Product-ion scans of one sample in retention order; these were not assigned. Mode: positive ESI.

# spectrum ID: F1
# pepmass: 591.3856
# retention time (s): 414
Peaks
591.3843: 58
589.4202: 100
548.3611: 18
445.3654: 13
418.2076: 14
396.3622: 22
395.3680: 13
312.2584: 14
311.2535: 14
291.1294: 14
265.1954: 12
227.2163: 18
226.2185: 17
181.1328: 14

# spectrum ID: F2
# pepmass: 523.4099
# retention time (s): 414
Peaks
523.4078: 79
521.3511: 9
510.4056: 36
509.4032: 100
403.3358: 5
328.2033: 6
327.2008: 42
315.2896: 6
271.2644: 11
183.2068: 8
178.1136: 6
177.1116: 21
133.0856: 17
127.1468: 7

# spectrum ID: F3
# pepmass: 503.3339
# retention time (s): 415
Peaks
503.3335: 100
501.3726: 73
396.3670: 16
395.3624: 77
327.2115: 13
318.7099: 11
301.2464: 30
296.6944: 10
276.1775: 13
256.2323: 13
255.2283: 18
227.2211: 16
226.2159: 41
170.1530: 48

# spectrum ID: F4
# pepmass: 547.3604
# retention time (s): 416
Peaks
547.3608: 56
545.3983: 100
501.3265: 12
446.1531: 10
395.3658: 17
345.2689: 18
336.1972: 9
327.6941: 10
241.7474: 9
239.2104: 12
226.2179: 12
220.9379: 8
205.0551: 9
153.9708: 9

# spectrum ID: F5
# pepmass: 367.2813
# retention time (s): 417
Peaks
367.2813: 100
365.2662: 13
347.1670: 8
333.2002: 8
307.2631: 9
300.8739: 8
288.3173: 9
261.1882: 10
255.1380: 9
233.1480: 8
173.8991: 8
149.1342: 8
141.0913: 8
124.0774: 8

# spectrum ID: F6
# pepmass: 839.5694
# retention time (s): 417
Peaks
839.5711: 100
781.9308: 10
689.5544: 10
654.9268: 9
630.8418: 10
583.2416: 9
566.2084: 9
511.1148: 11
477.1034: 9
443.3332: 17
205.1574: 11
181.1246: 11
162.9870: 9
151.1241: 10

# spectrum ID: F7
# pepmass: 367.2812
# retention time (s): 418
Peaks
367.2784: 100
365.2028: 14
364.3240: 13
361.1707: 8
329.2086: 7
327.2147: 8
326.7207: 9
287.3380: 9
228.9791: 7
211.0227: 8
201.0927: 7
170.1532: 10
147.0561: 9
98.0980: 8

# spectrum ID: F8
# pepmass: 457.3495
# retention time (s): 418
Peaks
457.3456: 100
455.3282: 18
454.2802: 10
399.2925: 14
395.3653: 13
301.2146: 11
275.2375: 11
257.2204: 9
255.2265: 9
226.2166: 19
198.1878: 9
188.1011: 17
170.1512: 32
133.0821: 10

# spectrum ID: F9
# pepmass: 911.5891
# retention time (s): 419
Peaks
911.5889: 100
907.6411: 6
809.4340: 5
732.2845: 6
685.3699: 5
618.8774: 6
561.3510: 6
283.1903: 6
279.1888: 5
255.2361: 6
255.1732: 6
207.1264: 6
190.8958: 6
137.0685: 6

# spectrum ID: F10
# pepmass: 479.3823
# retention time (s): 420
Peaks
479.3878: 26
477.3282: 19
477.2933: 16
466.3818: 32
465.4413: 15
465.3747: 100
356.1318: 9
319.2252: 9
284.1770: 13
283.1734: 86
257.8668: 9
183.2049: 15
177.1133: 14
133.0871: 28

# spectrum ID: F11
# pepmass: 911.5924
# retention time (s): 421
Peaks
911.5914: 100
908.7186: 7
908.6740: 9
908.6293: 7
907.6509: 11
861.9630: 7
835.2189: 8
555.7114: 7
531.2289: 7
343.0928: 7
255.2354: 7
223.1324: 7
168.9613: 8
158.9622: 7

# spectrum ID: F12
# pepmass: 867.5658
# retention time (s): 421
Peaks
867.5649: 100
863.6097: 3
737.2534: 3
681.5354: 3
663.4919: 3
613.0046: 2
523.2726: 2
511.1919: 2
288.9364: 3
257.2395: 3
256.2408: 6
254.2172: 3
215.9403: 3
147.0804: 3

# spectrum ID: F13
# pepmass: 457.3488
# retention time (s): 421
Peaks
457.3487: 100
455.3435: 7
440.3163: 7
422.3409: 7
419.2095: 7
387.2945: 8
373.1532: 8
331.2162: 8
326.1719: 8
311.2522: 8
273.1495: 8
258.0458: 8
255.2305: 12
157.0559: 7

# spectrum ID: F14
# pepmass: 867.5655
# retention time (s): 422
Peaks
867.5641: 100
863.3484: 2
836.5193: 1
789.7650: 2
553.3914: 2
455.2711: 2
375.3131: 1
365.2982: 1
281.0642: 2
256.2341: 3
255.2298: 3
255.1796: 2
221.1420: 1
175.1482: 2

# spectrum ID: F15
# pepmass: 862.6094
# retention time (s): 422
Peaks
862.6077: 95
860.5443: 11
859.5527: 14
796.5482: 10
699.4471: 10
683.1262: 11
663.9328: 12
473.8533: 10
433.1499: 11
309.2762: 11
256.2321: 22
255.2304: 100
177.0577: 10
131.9696: 11

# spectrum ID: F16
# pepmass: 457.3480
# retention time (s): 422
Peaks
457.3487: 100
455.7851: 9
454.3034: 8
423.2985: 11
359.1920: 7
342.7463: 7
332.6884: 7
295.0682: 8
256.1534: 7
255.2464: 7
220.1398: 7
169.1982: 9
133.0866: 7
125.0928: 7

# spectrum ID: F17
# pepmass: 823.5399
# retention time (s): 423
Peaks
823.5379: 100
821.8647: 1
821.5393: 1
820.5865: 2
820.5244: 1
819.5819: 2
775.4002: 1
621.2412: 1
523.0721: 1
508.2530: 1
479.2335: 1
438.1679: 1
255.2351: 2
192.9388: 1

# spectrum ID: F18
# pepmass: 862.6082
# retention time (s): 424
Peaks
862.6119: 92
859.5349: 28
815.0322: 19
796.5525: 23
778.3069: 19
608.4252: 19
477.2036: 21
399.3045: 20
374.1341: 18
353.6908: 20
299.2572: 19
257.2534: 19
256.2360: 36
255.2297: 100

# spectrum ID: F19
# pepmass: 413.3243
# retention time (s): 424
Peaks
413.3224: 100
371.9084: 8
353.2643: 9
330.2425: 8
301.1365: 9
299.2503: 8
257.1736: 9
255.2317: 9
252.1871: 8
239.1518: 8
226.0194: 8
211.2014: 8
189.0879: 9
161.1376: 8

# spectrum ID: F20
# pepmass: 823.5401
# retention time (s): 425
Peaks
823.5389: 100
821.5827: 1
821.1122: 1
819.5892: 1
804.2952: 1
596.3248: 1
531.3895: 1
493.2050: 1
369.3032: 1
311.2534: 1
293.2182: 1
256.2318: 1
255.2297: 2
223.1384: 1

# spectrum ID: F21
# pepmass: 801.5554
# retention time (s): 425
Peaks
801.5566: 29
799.4586: 9
676.6549: 7
431.3417: 9
397.1364: 9
362.9511: 9
356.2844: 8
355.2776: 12
349.0352: 8
343.2772: 7
257.2312: 8
256.2371: 11
255.2324: 100
133.0832: 12

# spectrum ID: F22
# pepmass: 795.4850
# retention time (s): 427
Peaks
795.4823: 100
791.4550: 9
597.4444: 9
580.1413: 11
553.1714: 10
485.1758: 9
445.1446: 8
433.3777: 9
401.2122: 10
347.1451: 11
311.2780: 9
273.1857: 9
226.9660: 8
100.1131: 12

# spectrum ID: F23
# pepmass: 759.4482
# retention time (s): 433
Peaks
759.4445: 17
756.4426: 6
756.3942: 8
694.4682: 6
693.4596: 21
692.4630: 35
691.4562: 100
485.2043: 5
473.8528: 6
385.1506: 6
299.1916: 6
259.1208: 6
257.2404: 7
201.8837: 6

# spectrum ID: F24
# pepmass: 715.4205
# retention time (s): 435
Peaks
683.0473: 7
679.4007: 7
669.4089: 7
651.6812: 7
649.4423: 12
648.4342: 49
647.4340: 100
473.1728: 7
437.1183: 8
355.2819: 9
352.1800: 8
332.6989: 7
255.2418: 9
223.0489: 7

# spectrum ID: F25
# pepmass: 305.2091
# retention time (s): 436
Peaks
305.2086: 100
303.1442: 5
289.2813: 5
267.2410: 5
255.8857: 5
241.1936: 5
204.9380: 4
164.1529: 5
161.1350: 5
149.0201: 9
143.0818: 4
135.1152: 4
121.1070: 6
107.0682: 4

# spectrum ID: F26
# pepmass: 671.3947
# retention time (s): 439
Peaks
668.4306: 13
621.3447: 9
604.4122: 32
603.4046: 100
565.2898: 10
443.3695: 10
421.2733: 9
361.2259: 22
347.2335: 9
311.2585: 9
269.1345: 10
175.0663: 9
149.0953: 9
138.1002: 10

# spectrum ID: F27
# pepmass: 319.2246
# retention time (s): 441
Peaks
319.2220: 100
317.2077: 8
317.1198: 4
282.2631: 4
275.2013: 8
249.0362: 3
239.1841: 3
230.1975: 4
222.9955: 4
209.1506: 3
185.1349: 4
157.0981: 4
119.0830: 7
56.9627: 3

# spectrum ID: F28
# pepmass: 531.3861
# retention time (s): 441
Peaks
531.3851: 100
529.2736: 36
496.8134: 7
427.1477: 7
350.1810: 7
341.2260: 8
336.1677: 6
335.2560: 8
331.2159: 6
314.8696: 7
299.2020: 8
275.1660: 7
255.2302: 7
183.0744: 7

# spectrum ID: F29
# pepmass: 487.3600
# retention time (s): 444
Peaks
487.3582: 100
485.7770: 4
485.3003: 8
484.9001: 4
484.2298: 5
425.2297: 5
349.2322: 4
347.1306: 4
316.2207: 4
258.0396: 4
239.1583: 5
189.0608: 4
137.1339: 4
109.0941: 4

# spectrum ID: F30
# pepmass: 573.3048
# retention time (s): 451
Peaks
573.3042: 100
570.3891: 7
570.3060: 11
557.3173: 6
553.3468: 7
538.4969: 6
495.3685: 16
453.3535: 13
285.1753: 11
267.1573: 17
151.0338: 6
142.9333: 8
128.9915: 7
109.1023: 6

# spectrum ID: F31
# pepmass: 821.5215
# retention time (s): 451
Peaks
821.5248: 100
801.4755: 7
594.4128: 6
573.3164: 6
506.2138: 7
461.1889: 6
402.2175: 7
303.1848: 6
268.0423: 6
257.1514: 6
248.1798: 7
180.0763: 8
173.1416: 7
172.1401: 12

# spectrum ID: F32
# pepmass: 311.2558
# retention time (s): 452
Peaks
311.2556: 100
309.2037: 7
309.1348: 5
303.1865: 6
286.1788: 10
285.1725: 12
277.2161: 9
273.1783: 11
267.1597: 20
248.1873: 10
229.2134: 10
221.1882: 5
179.1426: 4
168.1008: 5

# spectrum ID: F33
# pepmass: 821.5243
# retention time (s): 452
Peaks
821.5220: 100
819.4343: 11
807.1814: 10
751.4941: 12
729.3948: 10
573.3091: 12
503.0078: 10
369.0544: 11
330.1411: 12
321.1838: 10
297.2738: 9
271.1037: 10
202.9003: 10
189.1672: 12

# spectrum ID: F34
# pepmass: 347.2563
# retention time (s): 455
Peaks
347.2542: 100
345.2459: 14
339.1851: 7
336.1569: 7
333.3057: 8
299.2331: 6
278.8995: 7
240.1377: 7
228.1939: 6
202.1328: 7
187.0001: 6
149.0980: 7
142.0789: 8
119.0830: 6

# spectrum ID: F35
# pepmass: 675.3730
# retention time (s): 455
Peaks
675.3698: 100
673.4669: 10
672.4554: 11
555.4339: 13
351.1627: 10
335.2306: 12
319.2142: 11
311.2532: 10
304.0863: 10
238.0052: 11
229.1359: 10
143.0842: 10
142.9366: 9
135.0835: 9

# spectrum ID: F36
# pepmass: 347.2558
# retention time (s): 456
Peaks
347.2558: 100
345.1527: 4
313.7546: 3
294.2037: 2
280.2404: 3
277.1339: 3
271.3136: 3
249.1430: 3
248.8981: 2
239.0717: 2
202.1270: 3
165.0261: 3
157.0981: 3
151.0972: 6

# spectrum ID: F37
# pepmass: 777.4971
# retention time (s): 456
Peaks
777.4945: 100
753.5922: 4
707.4648: 4
567.3315: 4
494.5580: 4
451.2893: 4
445.2954: 4
436.8480: 4
402.8680: 4
387.1257: 4
355.1332: 4
325.2628: 4
301.1813: 4
171.1360: 4

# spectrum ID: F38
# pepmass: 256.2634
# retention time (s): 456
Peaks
256.2630: 100
249.1587: 3
209.9919: 3
176.9622: 3
165.1654: 3
133.0991: 3
131.0793: 3
112.0847: 4

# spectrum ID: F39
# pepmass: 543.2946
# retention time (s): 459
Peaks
543.2924: 100
541.3677: 13
541.3135: 9
529.3767: 10
424.3398: 17
423.3426: 33
393.2625: 9
390.2136: 8
366.3185: 9
359.1916: 9
193.1406: 11
189.1617: 9
180.9639: 9
142.9356: 8

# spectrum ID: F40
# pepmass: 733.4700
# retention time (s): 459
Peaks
733.4660: 100
731.4881: 5
729.4787: 7
669.3071: 4
661.3586: 7
650.4523: 5
565.1150: 4
481.3513: 4
462.8653: 5
355.1369: 4
349.2356: 5
345.1008: 5
226.9467: 4
174.8841: 4

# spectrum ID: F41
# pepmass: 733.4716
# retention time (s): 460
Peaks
733.4692: 100
731.5143: 2
730.5331: 2
611.3347: 2
561.9260: 2
525.4050: 2
406.9930: 2
360.8944: 2
335.2414: 2
293.2827: 2
241.1348: 2
217.1086: 2
173.1467: 2
171.1396: 3

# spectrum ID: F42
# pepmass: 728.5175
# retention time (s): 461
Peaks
728.5067: 67
724.9883: 12
661.3585: 14
636.0363: 13
466.5508: 10
460.6671: 12
431.2999: 12
423.1384: 11
419.2621: 11
356.1428: 10
278.9825: 10
250.0423: 11
179.1372: 11
171.1372: 100

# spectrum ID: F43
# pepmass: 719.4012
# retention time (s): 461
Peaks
719.3936: 100
717.4658: 15
694.7277: 11
663.4246: 10
647.8207: 10
617.4420: 11
616.9178: 11
600.2200: 11
463.1994: 12
411.1674: 11
371.0873: 10
331.1797: 10
243.1293: 10
107.0806: 10

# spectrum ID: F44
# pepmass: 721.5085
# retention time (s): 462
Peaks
721.5093: 100
719.4000: 51
659.4025: 8
618.3879: 10
599.4265: 9
592.5125: 9
539.2734: 10
433.0963: 9
339.0718: 8
275.2061: 8
249.0303: 8
243.0893: 10
235.9527: 9
224.1177: 8

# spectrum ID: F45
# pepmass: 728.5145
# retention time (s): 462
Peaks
728.5167: 94
726.4494: 39
698.2901: 32
651.7841: 37
647.4746: 55
534.7811: 31
364.1163: 37
308.1434: 32
269.9618: 34
230.1284: 32
199.1644: 31
173.0815: 34
171.1377: 100
122.9319: 46

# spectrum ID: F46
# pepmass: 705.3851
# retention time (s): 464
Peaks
705.3830: 100
702.4319: 18
702.3787: 17
701.9508: 16
701.4216: 12
661.3151: 11
586.4480: 14
459.2676: 12
357.7075: 11
342.1609: 12
242.2274: 12
215.0930: 11
165.0877: 12
113.1324: 12

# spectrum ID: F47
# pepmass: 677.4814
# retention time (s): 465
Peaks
677.4792: 100
675.3749: 7
675.3323: 8
658.5382: 6
637.3674: 5
547.2934: 6
457.2987: 5
435.2647: 5
311.2883: 6
239.0718: 7
232.0676: 5
227.0589: 5
191.0745: 6
135.0071: 6

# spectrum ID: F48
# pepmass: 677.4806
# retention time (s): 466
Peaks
677.4785: 100
674.3367: 9
641.3981: 11
640.3250: 9
576.4649: 9
406.1422: 9
397.2351: 9
395.2701: 12
391.1695: 9
351.2298: 11
304.0792: 11
240.0142: 9
203.0675: 9
194.0932: 9

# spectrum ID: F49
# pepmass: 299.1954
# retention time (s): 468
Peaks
299.1948: 100
297.1678: 5
297.0853: 9
279.2054: 6
260.2019: 6
243.2195: 6
239.2004: 13
220.2077: 7
211.2087: 10
206.2080: 7
153.1298: 7
153.0880: 6
135.1182: 6
109.1085: 9

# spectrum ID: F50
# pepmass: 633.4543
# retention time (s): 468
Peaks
633.4517: 100
631.3819: 10
613.4780: 13
496.7738: 8
355.2798: 12
351.2498: 12
346.2368: 10
307.2230: 20
300.1943: 10
299.1915: 22
263.1628: 12
249.1442: 11
226.9540: 8
151.1145: 9

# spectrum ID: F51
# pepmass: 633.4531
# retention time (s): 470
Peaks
633.4515: 100
631.4182: 14
629.3533: 6
585.3779: 6
571.3444: 6
547.3143: 6
512.4094: 7
383.0639: 7
307.7242: 8
307.2206: 7
301.1986: 10
300.1978: 9
299.1939: 24
159.0675: 6

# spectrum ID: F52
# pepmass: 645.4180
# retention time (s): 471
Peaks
645.4189: 100
643.3820: 2
642.8456: 1
641.4890: 1
624.8674: 2
564.3807: 1
501.3012: 2
369.2328: 2
353.2602: 2
328.9199: 1
310.9301: 1
300.1860: 2
292.6899: 1
171.1386: 1

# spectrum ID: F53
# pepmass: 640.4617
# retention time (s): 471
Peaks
640.4568: 100
637.4276: 12
637.3782: 13
465.2792: 13
387.1674: 10
385.2301: 21
365.2712: 14
363.2495: 19
307.2491: 10
299.1950: 25
217.1115: 10
175.1523: 11
172.1379: 28
171.1375: 73

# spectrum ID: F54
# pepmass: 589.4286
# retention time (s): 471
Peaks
589.4252: 100
587.3163: 12
572.3895: 6
549.3018: 6
548.4040: 8
547.4016: 7
473.8529: 6
333.2511: 6
311.1835: 7
310.1305: 6
293.1763: 9
237.2197: 5
157.1056: 6
137.0987: 6

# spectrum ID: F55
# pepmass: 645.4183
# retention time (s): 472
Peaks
645.4190: 100
643.4650: 2
613.8843: 3
357.2091: 1
347.1790: 1
333.2264: 2
317.2094: 3
307.2235: 2
305.2611: 2
295.1986: 2
251.2024: 2
234.1739: 2
223.1030: 2
173.1497: 2

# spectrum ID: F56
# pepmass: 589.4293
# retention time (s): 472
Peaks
589.4293: 100
587.3183: 7
547.4084: 7
545.9869: 6
544.2584: 6
541.0176: 6
525.2784: 5
393.3622: 6
307.2289: 8
294.1754: 5
293.1797: 6
291.1940: 6
283.2611: 8
141.1272: 5

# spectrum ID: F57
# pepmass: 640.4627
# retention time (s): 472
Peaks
640.4642: 76
638.4412: 21
637.4850: 21
437.1611: 20
386.2401: 22
385.2282: 28
375.1672: 20
363.2594: 54
341.1900: 23
333.2446: 24
311.2398: 21
300.2157: 26
173.1418: 20
171.1377: 100

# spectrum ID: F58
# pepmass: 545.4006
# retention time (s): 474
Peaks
545.4019: 100
543.2234: 7
489.1784: 8
466.5390: 7
411.7336: 7
353.9161: 7
289.1669: 6
261.1502: 7
256.2302: 6
251.1771: 7
243.1236: 6
242.2586: 6
207.0723: 8
177.1215: 10

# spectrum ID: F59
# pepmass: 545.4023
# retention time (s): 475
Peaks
545.4014: 100
543.3563: 3
543.2837: 3
543.1398: 3
511.2687: 3
496.8497: 3
477.2825: 3
476.7130: 3
463.3972: 4
437.2398: 3
431.2758: 3
399.2495: 3
282.0797: 3
141.0750: 3

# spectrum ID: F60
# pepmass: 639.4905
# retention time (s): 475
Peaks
639.4913: 100
637.3701: 5
637.3211: 4
636.5444: 4
438.3309: 5
359.2111: 7
358.2235: 6
346.2426: 6
344.2220: 4
333.2464: 4
299.1983: 5
297.2365: 4
272.1441: 4
218.1087: 6

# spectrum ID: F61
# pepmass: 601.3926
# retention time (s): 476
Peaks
601.3929: 100
584.6135: 1
570.3754: 2
558.6765: 1
479.3807: 1
457.2750: 2
383.2516: 1
351.1731: 1
293.1367: 1
264.9268: 1
175.1299: 2
173.0842: 2
171.1384: 1
169.1219: 1

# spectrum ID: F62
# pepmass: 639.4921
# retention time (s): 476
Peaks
639.4915: 100
637.3485: 2
612.8771: 2
333.2360: 4
319.2202: 2
314.0902: 2
293.2151: 2
279.1492: 2
219.1077: 2
218.1070: 2
217.1061: 4
201.9944: 2
201.1665: 2
135.0421: 2

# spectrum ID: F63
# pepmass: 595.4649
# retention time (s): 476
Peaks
595.4656: 100
517.3306: 4
463.2774: 4
449.2782: 4
445.3822: 8
341.2119: 3
333.2423: 5
284.3205: 4
179.9109: 4
177.1082: 4
174.0806: 4
173.0789: 4
171.1367: 20
117.9824: 4

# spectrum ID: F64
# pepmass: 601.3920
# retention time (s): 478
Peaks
601.3919: 100
599.3415: 2
598.4659: 2
533.7641: 2
484.2907: 2
461.2401: 2
457.2796: 2
450.8485: 2
295.2119: 2
282.1765: 2
221.8529: 2
181.1355: 2
137.0942: 2
125.1306: 2

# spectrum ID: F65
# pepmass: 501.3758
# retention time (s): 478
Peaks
501.3758: 100
499.3435: 3
499.2958: 3
473.1778: 3
461.2871: 3
441.3401: 4
369.2879: 4
321.8264: 3
311.2007: 5
294.1152: 3
278.8298: 4
246.1584: 4
226.9543: 4
158.9672: 4

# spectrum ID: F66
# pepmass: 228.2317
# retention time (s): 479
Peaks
228.2318: 100
226.1482: 6
223.1056: 7
210.2234: 9
189.0500: 7
186.9550: 14
176.0924: 7
171.0893: 6
170.9175: 7
170.0781: 6
164.1097: 6
145.9305: 11
141.9841: 7
100.9313: 7

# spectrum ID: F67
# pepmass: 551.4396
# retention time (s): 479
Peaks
551.4380: 100
549.3433: 6
548.3257: 3
485.1386: 4
453.2901: 3
405.3568: 3
386.2180: 4
373.1724: 3
371.2410: 4
304.1836: 3
288.9216: 5
287.1919: 5
193.9659: 3
158.9195: 3

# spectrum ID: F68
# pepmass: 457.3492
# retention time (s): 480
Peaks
457.3498: 100
455.7681: 7
455.3564: 7
455.3078: 12
455.2745: 12
454.9866: 7
419.4662: 7
408.7780: 8
331.1909: 7
324.3340: 8
273.0804: 7
173.1311: 8
147.1142: 7
125.1284: 8

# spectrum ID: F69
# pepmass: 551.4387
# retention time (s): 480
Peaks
551.4387: 100
549.5870: 2
549.3376: 3
548.8623: 2
547.8154: 2
538.5846: 2
528.9973: 2
331.2452: 2
329.3138: 2
322.1442: 2
221.9063: 2
213.1214: 3
171.1388: 3
158.9622: 2

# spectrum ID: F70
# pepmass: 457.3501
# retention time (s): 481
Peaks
457.3505: 100
417.2314: 4
399.2612: 5
387.1848: 4
369.1694: 4
321.1805: 4
287.9595: 5
245.0761: 5
245.0543: 4
228.9855: 4
173.1364: 4
153.0215: 4
149.1320: 4
121.0129: 5

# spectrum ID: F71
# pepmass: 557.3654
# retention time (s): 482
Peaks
557.3646: 100
555.3298: 4
554.4304: 4
554.2906: 4
540.3365: 4
526.3364: 3
525.8289: 6
506.4778: 4
470.2857: 4
413.2530: 5
379.2291: 4
305.0450: 4
141.0536: 4
128.9982: 3

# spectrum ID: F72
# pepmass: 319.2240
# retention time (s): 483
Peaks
319.2239: 100
317.1425: 4
303.2993: 4
297.1198: 3
277.2204: 4
268.2118: 3
260.1507: 4
235.1676: 3
151.0485: 4
146.0925: 5

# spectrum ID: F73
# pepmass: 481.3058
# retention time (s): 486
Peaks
481.3030: 100
464.4124: 6
460.0906: 6
417.3002: 6
408.7415: 7
299.1779: 6
283.2627: 14
195.1289: 6
183.1014: 6
155.1063: 6
133.0991: 6
133.0693: 7
113.9955: 8
97.1012: 7

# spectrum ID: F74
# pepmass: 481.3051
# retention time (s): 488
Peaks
481.3053: 100
479.3204: 11
478.8530: 8
471.3092: 8
470.3222: 8
461.3641: 16
448.2700: 8
444.3547: 8
443.3505: 25
425.3442: 17
344.1220: 7
284.2651: 13
283.2616: 14
115.0413: 7

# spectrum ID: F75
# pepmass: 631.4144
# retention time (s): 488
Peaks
631.4112: 100
629.4258: 14
529.2216: 6
362.9235: 7
349.2820: 9
349.2098: 6
329.1440: 9
319.2145: 6
288.9215: 6
239.0903: 6
232.1374: 5
219.0883: 7
208.9838: 5
134.0907: 5

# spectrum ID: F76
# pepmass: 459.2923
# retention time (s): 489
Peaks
459.2942: 100
457.3558: 10
457.3179: 16
457.2306: 10
457.0606: 9
437.2436: 9
407.9174: 8
405.7657: 9
305.2085: 8
284.2698: 11
283.2679: 8
210.1161: 9
151.0142: 10
133.0831: 8

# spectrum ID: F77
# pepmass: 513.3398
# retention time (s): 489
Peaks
513.3393: 100
511.3392: 4
510.4487: 4
510.4007: 5
441.7377: 4
429.2613: 4
335.1983: 4
300.0673: 4
296.2492: 4
283.1705: 5
281.2747: 4
181.0526: 4
172.1428: 4
151.0780: 4

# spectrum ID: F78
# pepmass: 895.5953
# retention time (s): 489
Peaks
895.5953: 100
893.6335: 5
891.6363: 5
717.0803: 5
691.8887: 5
597.1727: 5
566.8633: 5
551.0768: 7
349.1768: 5
339.2552: 6
335.1327: 5
283.2659: 5
206.0111: 6
199.1111: 5

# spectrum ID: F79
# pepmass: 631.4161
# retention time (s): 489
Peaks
631.4156: 100
629.4941: 5
571.3311: 4
565.2817: 6
505.2877: 4
430.9081: 5
414.9259: 4
386.8054: 4
346.1301: 4
332.1263: 4
271.0880: 4
249.2095: 5
222.1200: 5
173.0737: 4

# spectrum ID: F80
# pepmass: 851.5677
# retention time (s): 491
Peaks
851.5690: 100
848.6024: 5
847.7086: 4
847.5868: 4
617.5380: 4
449.3168: 4
427.2520: 4
413.1931: 4
345.2351: 4
337.1986: 4
311.3068: 5
283.2566: 4
212.0946: 4
195.0267: 4

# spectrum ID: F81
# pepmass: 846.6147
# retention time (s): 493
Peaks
846.6165: 56
844.5485: 13
843.5060: 14
843.2228: 16
439.2401: 14
422.1411: 16
401.0494: 16
356.1174: 14
284.2656: 21
283.2627: 100
259.9456: 14
190.0556: 14
175.1590: 16
133.0892: 15

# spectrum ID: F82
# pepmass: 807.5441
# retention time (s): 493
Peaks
807.5416: 100
805.3759: 3
803.5047: 4
689.6698: 3
584.2662: 3
511.1781: 3
489.1907: 3
309.2095: 3
295.1023: 3
287.1258: 3
283.2641: 3
247.2024: 3
226.9498: 5
217.1233: 2

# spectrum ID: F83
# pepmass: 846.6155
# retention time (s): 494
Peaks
846.6062: 66
844.5972: 17
843.4988: 19
800.8610: 17
638.5688: 20
496.2459: 17
485.2808: 18
479.4192: 19
294.1355: 21
283.2649: 100
226.9487: 18
223.1710: 19
155.0643: 19
139.1642: 19

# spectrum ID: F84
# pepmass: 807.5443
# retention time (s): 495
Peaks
807.5424: 100
805.3026: 1
804.6451: 1
804.5778: 1
803.5855: 1
401.2480: 1
339.1999: 1
314.2133: 1
313.2087: 1
285.2700: 1
283.2592: 1
242.9247: 1
216.9240: 1
133.0862: 1

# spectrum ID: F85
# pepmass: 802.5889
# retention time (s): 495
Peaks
802.5835: 94
785.5521: 11
705.6138: 6
496.7295: 7
471.2833: 7
461.1545: 7
431.1969: 8
397.0015: 7
393.2629: 7
325.2128: 7
285.3312: 8
284.2628: 17
283.2611: 100
55.9117: 7

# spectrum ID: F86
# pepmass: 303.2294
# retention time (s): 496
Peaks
303.2299: 100
301.1317: 22
287.2305: 5
265.1824: 6
256.2840: 7
239.2289: 5
235.2072: 5
220.1339: 6
193.1186: 5
159.1479: 6
159.1228: 7
154.0548: 7
127.1558: 6
109.0961: 5

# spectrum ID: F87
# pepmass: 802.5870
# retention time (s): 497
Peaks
802.5878: 58
800.4643: 15
774.3977: 14
705.5087: 19
685.4899: 14
620.2498: 16
494.1778: 14
461.3427: 18
284.2680: 47
283.2601: 100
227.2390: 15
211.1444: 13
127.1064: 15
111.0757: 14

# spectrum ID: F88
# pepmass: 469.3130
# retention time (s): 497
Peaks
469.3127: 100
467.5346: 46
467.2848: 12
466.5363: 67
466.3156: 10
327.2007: 8
308.6919: 9
296.3003: 7
269.0435: 7
268.7008: 8
239.1827: 7
235.2072: 7
207.0377: 7
110.9813: 8

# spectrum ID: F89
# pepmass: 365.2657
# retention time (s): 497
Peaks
365.2641: 100
363.1548: 12
348.2563: 17
347.2547: 20
337.2111: 21
319.2608: 13
319.1951: 18
277.1716: 13
264.1681: 15
263.1604: 52
237.1515: 19
222.1550: 14
193.1214: 17
149.0925: 14

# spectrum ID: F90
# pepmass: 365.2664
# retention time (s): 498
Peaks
365.2643: 99
363.1616: 14
337.2089: 12
319.1915: 31
265.1631: 12
264.1653: 22
263.1630: 100
223.1622: 15
222.1601: 16
179.0990: 14
151.0728: 12
149.0922: 15
139.0376: 10
137.0569: 9

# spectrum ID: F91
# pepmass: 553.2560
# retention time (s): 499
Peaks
553.2558: 100
551.3524: 22
533.2863: 10
516.2741: 13
494.7888: 11
475.2714: 10
424.3025: 12
403.1922: 10
373.1342: 11
253.0857: 11
171.1441: 10
129.0549: 11
119.0831: 10
109.1024: 11

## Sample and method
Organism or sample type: Cyanobacteria
MS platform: maXis
Preparation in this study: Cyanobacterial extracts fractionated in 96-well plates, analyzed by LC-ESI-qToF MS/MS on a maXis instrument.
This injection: method: LC-ESI-qToF MS/MS, maXis
Title: Cyanobacteria
